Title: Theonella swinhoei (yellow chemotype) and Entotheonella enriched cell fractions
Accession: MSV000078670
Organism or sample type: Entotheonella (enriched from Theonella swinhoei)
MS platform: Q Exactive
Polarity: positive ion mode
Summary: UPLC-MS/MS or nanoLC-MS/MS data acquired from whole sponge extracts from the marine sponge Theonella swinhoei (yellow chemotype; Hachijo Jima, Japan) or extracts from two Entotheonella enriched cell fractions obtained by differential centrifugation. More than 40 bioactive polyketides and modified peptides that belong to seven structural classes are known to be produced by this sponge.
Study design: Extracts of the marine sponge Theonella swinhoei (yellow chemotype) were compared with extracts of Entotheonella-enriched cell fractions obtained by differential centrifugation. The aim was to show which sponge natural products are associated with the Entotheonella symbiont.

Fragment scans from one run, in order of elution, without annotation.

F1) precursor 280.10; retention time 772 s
peaks = [(90.9483, 31), (118.9429, 139), (136.9533, 144), (149.0234, 999), (150.0267, 101), (160.9896, 404), (177.0051, 36), (179.0002, 906), (180.0027, 63), (197.0108, 33)]

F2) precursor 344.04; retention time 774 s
peaks = [(80.9485, 32), (89.0603, 157), (98.9847, 999), (133.0860, 111), (174.9922, 401), (176.9891, 87), (251.0000, 57), (252.9969, 31)]

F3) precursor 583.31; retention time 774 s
peaks = [(133.0861, 327), (135.0806, 72), (151.1117, 46), (153.0913, 37), (167.0703, 94), (169.1014, 36), (173.0598, 147), (177.1123, 89), (197.1173, 40), (211.1484, 37), (215.1064, 31), (216.1240, 36), (227.1433, 63), (227.2006, 999), (228.2040, 108), (237.1277, 65), (241.1424, 39), (255.1380, 588), (256.1413, 114), (273.1501, 62), (283.1336, 42), (301.1435, 165), (302.1473, 37), (345.1695, 125), (346.1731, 31), (371.2175, 33), (581.2979, 35)]

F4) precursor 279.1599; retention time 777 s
peaks = [(57.0708, 171), (81.0009, 166), (90.9483, 42), (109.0320, 177), (118.9429, 356), (136.9533, 280), (149.0234, 999), (150.0268, 102), (160.9896, 344), (177.0050, 35), (179.0002, 822), (180.0028, 57)]

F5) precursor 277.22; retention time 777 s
peaks = [(81.0009, 200), (109.0320, 233), (123.0475, 40), (149.0234, 999), (151.0786, 41), (177.0050, 65), (193.1255, 41), (249.1879, 54)]

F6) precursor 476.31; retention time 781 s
peaks = [(105.0340, 61), (106.0523, 135), (113.0601, 999), (114.0634, 73), (133.0861, 438), (139.0753, 38), (167.0702, 344), (168.0738, 39), (177.1123, 85), (185.0809, 71), (225.0430, 39), (229.1067, 35), (239.0946, 43), (273.1328, 39), (299.0619, 38), (336.1656, 39)]

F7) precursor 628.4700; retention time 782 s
peaks = [(133.0861, 279), (135.0806, 109), (149.0597, 34), (151.1117, 45), (153.0909, 35), (167.0705, 90), (169.1011, 50), (173.0599, 217), (177.1124, 71), (179.1067, 30), (197.0966, 33), (197.1176, 32), (209.1328, 35), (211.1482, 60), (215.1068, 41), (227.1435, 105), (227.2006, 999), (228.2040, 159), (237.1277, 115), (241.1432, 41), (255.1379, 855), (256.1412, 186), (273.1494, 78), (283.1326, 59), (285.1116, 38), (287.1271, 45), (301.1434, 231), (302.1464, 58), (327.1597, 55), (345.1695, 208), (346.1730, 60)]

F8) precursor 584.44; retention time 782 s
peaks = [(133.0861, 302), (167.0704, 234), (173.0598, 92), (177.1125, 85), (185.0809, 45), (199.1689, 31), (211.1484, 56), (216.1233, 41), (227.2005, 999), (228.2039, 160), (241.1436, 40), (255.1381, 118), (285.1117, 39), (301.1433, 49), (345.1694, 34)]

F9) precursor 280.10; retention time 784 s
peaks = [(90.9482, 31), (118.9429, 153), (136.9533, 142), (149.0234, 925), (150.0267, 90), (160.9896, 387), (177.0050, 38), (179.0002, 999), (180.0027, 69), (197.0109, 41)]

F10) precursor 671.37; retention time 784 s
peaks = [(149.0598, 30), (151.1119, 53), (153.0910, 30), (167.0556, 42), (167.0704, 48), (169.1011, 47), (173.0598, 224), (177.1124, 55), (197.1172, 31), (209.1329, 53), (211.1485, 66), (215.1066, 39), (227.1433, 115), (227.2006, 910), (228.2040, 110), (237.1277, 126), (239.1280, 31), (241.1425, 32), (253.1262, 33), (255.1379, 999), (256.1412, 201), (273.1493, 95), (283.1324, 75), (285.0098, 31), (285.1125, 34), (301.1433, 292), (302.1465, 58), (327.1590, 77), (345.1695, 303), (346.1725, 73), (359.0284, 82), (360.0287, 63), (361.0260, 124), (362.0266, 46), (652.5032, 36), (669.3449, 36)]

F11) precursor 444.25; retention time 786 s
peaks = [(98.9846, 35), (103.0758, 44), (105.0339, 39), (106.0523, 57), (113.0601, 396), (133.0860, 106), (149.0449, 143), (167.0556, 459), (167.0702, 127), (168.0560, 43), (185.0810, 34), (223.0632, 37), (225.0427, 145), (324.9858, 70), (341.0168, 57), (342.9969, 155), (343.9974, 47), (359.0282, 999), (360.0285, 321)]

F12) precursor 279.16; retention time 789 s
peaks = [(81.0009, 137), (109.0319, 148), (118.9429, 155), (136.9533, 134), (149.0234, 947), (150.0267, 93), (160.9895, 426), (177.0050, 50), (179.0001, 999), (180.0026, 63), (197.0108, 36), (249.1878, 34)]

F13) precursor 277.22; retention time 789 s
peaks = [(81.0009, 200), (109.0319, 238), (123.0475, 36), (149.0234, 999), (151.0785, 41), (177.0049, 58), (193.1255, 40), (249.1879, 54)]

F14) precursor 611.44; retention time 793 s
peaks = [(133.0860, 326), (149.0449, 96), (167.0555, 232), (167.0701, 62), (173.0597, 87), (177.1128, 67), (179.1065, 50), (197.1172, 56), (221.0841, 121), (225.0431, 80), (227.2005, 850), (228.2039, 113), (239.0945, 555), (240.0955, 133), (241.0910, 66), (241.1428, 80), (268.9779, 103), (281.0510, 48), (285.0094, 845), (286.0097, 229), (287.0075, 142), (299.0615, 598), (300.0620, 189), (301.0593, 110), (303.0201, 160), (344.9763, 140), (345.9765, 54), (355.0697, 999), (356.0702, 400), (357.0680, 245), (358.0680, 49), (373.0803, 96), (415.0369, 55), (418.9951, 236), (419.9956, 92), (420.9928, 82)]

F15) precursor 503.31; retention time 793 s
peaks = [(105.0339, 142), (106.0523, 72), (113.0601, 999), (114.0634, 79), (117.0915, 34), (125.0000, 86), (131.0701, 38), (133.0860, 490), (134.0892, 33), (135.0806, 32), (167.0556, 58), (167.0704, 180), (169.0259, 36), (173.0595, 44), (175.0756, 54), (177.1124, 74), (179.1065, 37), (197.1176, 43), (225.1116, 43), (241.1416, 45), (299.0621, 61), (400.9854, 30), (418.9950, 122), (501.3384, 47)]

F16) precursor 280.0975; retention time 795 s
peaks = [(57.0708, 159), (81.0009, 31), (90.9483, 62), (118.9429, 380), (136.9533, 385), (149.0234, 999), (150.0267, 102), (160.9896, 376), (177.0050, 34), (179.0002, 899), (180.0026, 61), (197.0108, 33)]

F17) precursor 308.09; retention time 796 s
peaks = [(71.0863, 60), (98.9847, 77), (149.0234, 999), (150.0267, 103), (177.0547, 154)]

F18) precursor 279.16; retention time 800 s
peaks = [(81.0009, 109), (109.0319, 134), (118.9429, 152), (136.9533, 128), (149.0234, 773), (150.0267, 79), (160.9895, 418), (177.0049, 52), (179.0002, 999), (180.0026, 64), (197.0107, 36)]

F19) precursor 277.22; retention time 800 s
peaks = [(81.0009, 197), (109.0320, 240), (123.0475, 40), (149.0234, 999), (151.0785, 43), (177.0051, 65), (193.1256, 40), (249.1880, 55)]

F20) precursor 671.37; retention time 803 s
peaks = [(151.1119, 45), (153.0911, 35), (167.0556, 33), (167.0703, 31), (169.1011, 72), (173.0598, 185), (177.1126, 48), (211.1481, 65), (215.1068, 54), (217.0860, 45), (227.1436, 69), (227.2005, 999), (228.2041, 106), (237.1275, 60), (239.1248, 37), (241.1425, 38), (255.1379, 181), (256.1415, 41), (273.1487, 91), (283.1323, 46), (285.1122, 35), (301.1435, 214), (302.1465, 44), (327.1597, 32), (345.1694, 232), (346.1727, 57), (359.0280, 78), (360.0284, 56), (361.0265, 103), (362.0260, 40), (652.4982, 33), (669.3441, 48), (671.3761, 34)]

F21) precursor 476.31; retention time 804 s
peaks = [(103.0759, 38), (105.0339, 170), (106.0523, 99), (107.9672, 43), (113.0601, 720), (114.0634, 50), (131.0705, 42), (133.0860, 999), (134.0894, 63), (135.0806, 37), (143.0597, 50), (145.0652, 34), (165.0730, 57), (167.0556, 95), (167.0704, 182), (173.0597, 83), (175.0754, 72), (177.1123, 187), (185.0809, 30), (185.0963, 119), (189.0910, 121), (197.1169, 43), (211.1483, 39), (225.0429, 108), (239.0950, 97), (239.1276, 43), (241.0863, 40), (255.1378, 50), (299.0616, 104)]

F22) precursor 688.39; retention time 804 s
peaks = [(149.0600, 46), (151.1118, 97), (153.0909, 60), (167.0703, 59), (169.1012, 212), (173.0598, 331), (177.1122, 105), (209.1330, 45), (211.1483, 263), (212.1517, 43), (215.1070, 148), (217.0860, 53), (221.1335, 49), (225.0413, 49), (227.1432, 138), (227.2005, 70), (237.1276, 140), (243.0654, 53), (255.1379, 529), (256.1415, 106), (273.1485, 269), (274.1526, 59), (283.1322, 136), (283.1693, 75), (299.1284, 61), (301.1433, 999), (302.1466, 208), (327.1594, 155), (345.1695, 724), (346.1729, 180), (359.0281, 120), (360.0285, 97), (361.0261, 150), (362.0275, 52), (686.3425, 119), (686.5029, 51)]

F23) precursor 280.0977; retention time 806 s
peaks = [(57.0708, 166), (81.0009, 33), (90.9483, 65), (118.9429, 428), (136.9533, 399), (149.0234, 999), (150.0267, 106), (160.9896, 413), (177.0050, 35), (179.0002, 966), (180.0026, 69), (197.0107, 32)]

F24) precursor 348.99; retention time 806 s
peaks = [(80.9485, 88), (89.0603, 47), (98.9847, 999), (113.0601, 92), (139.0156, 62), (174.9921, 52), (176.9890, 101), (185.0630, 51)]

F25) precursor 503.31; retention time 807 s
peaks = [(105.0340, 147), (106.0524, 43), (107.9673, 38), (113.0601, 999), (114.0634, 79), (117.0914, 31), (125.0000, 70), (133.0861, 437), (134.0893, 30), (167.0554, 56), (167.0701, 83), (173.0598, 60), (175.0753, 50), (177.1124, 68), (179.1068, 41), (189.0912, 36), (197.1170, 45), (225.1117, 73), (241.1435, 36), (299.0621, 52), (418.9953, 95), (501.3397, 50)]

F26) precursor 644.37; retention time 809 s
peaks = [(133.0861, 716), (149.0598, 82), (151.1118, 131), (153.0910, 88), (167.0707, 123), (169.1012, 247), (173.0599, 483), (174.0637, 68), (177.1124, 181), (185.0965, 70), (197.1174, 56), (199.0743, 64), (209.1332, 85), (211.1483, 329), (215.1068, 179), (221.1355, 73), (227.1435, 165), (227.2007, 147), (228.2039, 59), (237.1281, 149), (239.1247, 99), (241.1418, 59), (255.1381, 557), (256.1414, 119), (273.1487, 213), (274.1529, 60), (283.1324, 115), (283.1701, 110), (301.1435, 999), (302.1465, 205), (327.1591, 332), (328.1620, 88), (345.1696, 601), (346.1726, 154), (629.3544, 99), (642.3170, 112)]

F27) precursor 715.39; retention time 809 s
peaks = [(149.0598, 57), (151.1117, 77), (153.0911, 69), (167.0704, 40), (169.1011, 156), (173.0598, 355), (174.0636, 41), (175.0758, 37), (177.1124, 68), (209.1333, 36), (211.1481, 101), (215.1069, 129), (217.0853, 39), (227.1432, 145), (227.2005, 999), (228.2041, 103), (237.1278, 111), (239.1277, 52), (241.1423, 42), (243.0649, 41), (255.1380, 247), (256.1416, 46), (273.1485, 166), (274.1524, 33), (283.1323, 74), (285.1116, 36), (301.1432, 408), (302.1465, 89), (327.1589, 52), (345.1695, 466), (346.1731, 116), (367.2134, 32), (696.5253, 53), (697.5283, 39), (713.3709, 107), (715.3842, 91)]

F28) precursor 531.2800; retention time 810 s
peaks = [(113.0601, 999), (114.0634, 71), (133.0861, 364), (167.0552, 32), (167.0700, 101), (173.0597, 69), (177.1124, 94), (187.1118, 65), (189.0907, 36), (225.0433, 43), (225.1115, 83), (239.0943, 76), (239.1264, 32), (299.0618, 41), (497.2751, 35)]

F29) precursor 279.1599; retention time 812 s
peaks = [(57.0707, 183), (81.0008, 178), (90.9482, 48), (109.0319, 173), (118.9428, 396), (136.9533, 321), (149.0233, 999), (150.0266, 105), (160.9894, 391), (177.0050, 43), (179.0001, 878), (180.0025, 52), (197.0108, 35)]

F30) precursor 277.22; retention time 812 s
peaks = [(81.0009, 196), (109.0319, 230), (123.0475, 37), (149.0234, 999), (151.0785, 40), (177.0050, 60), (193.1254, 38), (249.1880, 53)]

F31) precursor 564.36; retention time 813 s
peaks = [(125.0000, 69), (131.0702, 61), (133.0860, 999), (134.0895, 75), (135.0805, 62), (145.0647, 83), (149.0599, 50), (151.1117, 72), (153.0910, 51), (165.0732, 55), (167.0702, 210), (169.0258, 58), (169.1013, 90), (173.0597, 162), (175.0756, 157), (177.1123, 254), (179.1065, 128), (185.0962, 59), (189.0909, 351), (190.0942, 55), (195.0804, 51), (195.1015, 71), (195.1212, 47), (197.1171, 273), (211.1484, 94), (219.1009, 48), (239.1272, 258), (241.1430, 229), (242.1470, 49), (323.1626, 59), (380.1676, 59), (393.2116, 62), (425.8249, 48), (437.2361, 50), (534.2675, 185), (562.2670, 49)]

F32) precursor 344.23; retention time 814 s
peaks = [(89.0603, 110), (98.9846, 999), (133.0860, 85), (174.9921, 393), (176.9890, 84), (250.9998, 53)]

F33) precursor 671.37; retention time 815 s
peaks = [(149.0599, 31), (167.0556, 36), (167.0704, 40), (169.1010, 55), (173.0598, 163), (177.1124, 54), (211.1480, 50), (215.1065, 30), (227.1432, 34), (227.2004, 999), (228.2038, 106), (237.1283, 37), (239.1253, 47), (241.1425, 38), (255.1379, 90), (285.1111, 38), (301.1432, 89), (327.1595, 59), (345.1695, 96), (359.0283, 70), (360.0290, 67), (361.0260, 114), (362.0263, 37), (547.3084, 32), (669.3451, 116)]

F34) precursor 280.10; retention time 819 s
peaks = [(90.9483, 32), (118.9429, 155), (136.9532, 175), (149.0234, 853), (150.0267, 84), (160.9895, 468), (177.0051, 39), (179.0001, 999), (180.0027, 77), (197.0107, 32)]

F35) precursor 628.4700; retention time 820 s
peaks = [(133.0860, 191), (167.0703, 63), (169.1011, 36), (173.0598, 112), (177.1122, 54), (197.0966, 35), (227.2005, 999), (228.2039, 165), (239.1276, 34), (255.1383, 32), (269.1168, 43), (287.1275, 35)]

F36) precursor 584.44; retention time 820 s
peaks = [(133.0861, 216), (167.0704, 108), (173.0598, 133), (177.1125, 64), (197.0965, 38), (216.1235, 36), (225.0912, 35), (227.2006, 999), (228.2040, 166), (239.1275, 32), (241.1223, 37), (269.1171, 44), (287.1268, 37)]

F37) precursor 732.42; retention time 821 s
peaks = [(153.0910, 146), (167.0706, 250), (169.1011, 454), (173.0598, 845), (175.0758, 162), (177.1126, 459), (179.1065, 146), (199.0753, 127), (209.1331, 188), (211.1483, 928), (212.1519, 132), (217.0860, 140), (221.1341, 198), (223.1486, 139), (227.1438, 154), (227.2004, 203), (237.1286, 286), (239.1237, 222), (241.1423, 141), (255.1381, 999), (256.1413, 221), (273.1514, 130), (283.1324, 159), (283.1698, 356), (301.1436, 754), (302.1469, 164), (327.1592, 856), (328.1617, 184), (345.1696, 573), (346.1728, 173), (367.2121, 185), (407.2441, 139), (435.2371, 153), (717.4082, 339), (730.3765, 267), (730.5267, 313)]

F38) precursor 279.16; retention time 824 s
peaks = [(81.0009, 125), (109.0320, 144), (118.9429, 156), (136.9533, 130), (149.0234, 893), (150.0268, 86), (160.9896, 428), (177.0051, 47), (179.0002, 999), (180.0027, 64), (197.0109, 35)]

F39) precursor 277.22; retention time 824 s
peaks = [(81.0009, 192), (109.0320, 232), (123.0476, 38), (149.0234, 999), (151.0786, 39), (177.0051, 54), (193.1255, 40), (249.1881, 51)]

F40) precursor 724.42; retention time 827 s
peaks = [(151.1120, 31), (153.0911, 67), (157.0863, 53), (163.0754, 183), (167.0710, 44), (169.0497, 79), (173.0599, 95), (177.1125, 59), (179.1068, 142), (181.0861, 190), (183.1018, 49), (197.1172, 84), (207.1015, 107), (225.1122, 999), (226.1155, 130), (227.1283, 119), (239.1279, 49), (241.1436, 142), (247.1118, 99), (269.1380, 64), (722.4727, 40)]
